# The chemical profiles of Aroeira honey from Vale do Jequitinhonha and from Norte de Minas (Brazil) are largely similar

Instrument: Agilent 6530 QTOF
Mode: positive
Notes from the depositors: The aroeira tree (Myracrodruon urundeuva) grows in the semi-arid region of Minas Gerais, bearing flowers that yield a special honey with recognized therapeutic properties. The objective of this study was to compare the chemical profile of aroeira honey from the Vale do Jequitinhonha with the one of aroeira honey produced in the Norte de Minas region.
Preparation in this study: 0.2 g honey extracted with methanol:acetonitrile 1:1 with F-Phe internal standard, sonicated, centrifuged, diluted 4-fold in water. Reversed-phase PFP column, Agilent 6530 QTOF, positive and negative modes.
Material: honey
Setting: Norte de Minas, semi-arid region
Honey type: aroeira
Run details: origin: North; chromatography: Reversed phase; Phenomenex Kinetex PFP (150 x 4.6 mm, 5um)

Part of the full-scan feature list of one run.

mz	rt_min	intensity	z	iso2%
271.263	3.95	1.5e3	-	-
255.268	3.95	1.3e3	-	-
254.997	3.95	1.1e3	-	-
137.046	3.96	4.7e3	-	-
244.942	3.96	1.8e3	-	-
102.128	3.97	1.2e3	-	-
316.996	3.98	1.2e3	-	-
133.063	3.98	1.0e3	-	-
158.996	4.00	1.6e3	-	-
392.288	4.00	1.3e3	-	-
138.052	4.00	1.2e3	-	-
234.151	4.01	1.1e3	-	-
122.053	4.01	1.4e3	-	-
250.088	4.01	1.3e3	-	-
140.985	4.04	1.2e3	-	-
100.932	4.05	2.1e3	-	-
129.056	4.05	1.2e3	-	-
128.069	4.05	1.1e3	-	-
236.148	4.07	1.6e3	-	-
240.943	4.07	2.8e3	-	-
141.002	4.08	1.3e3	-	-
126.965	4.08	1.1e3	-	-
140.958	4.09	1.7e3	-	-
115.039	4.10	1.7e3	-	-
241.944	4.11	1.7e3	-	-
407.115	4.11	1.2e3	-	-
329.087	4.12	1.5e3	-	-
216.126	4.13	1.4e3	-	-
109.944	4.14	2.7e3	-	-
134.893	4.14	1.7e3	-	-
273.220	4.14	1.1e3	-	-
169.006	4.14	1.1e3	-	-
122.096	4.15	2.8e3	-	-
279.160	4.15	2.2e3	1	-
441.298	4.15	1.5e3	-	-
142.905	4.15	1.3e3	-	-
273.185	4.15	1.3e3	-	-
150.980	4.15	1.1e3	-	-
315.157	4.16	2.4e3	-	-
297.240	4.16	2.4e3	-	-
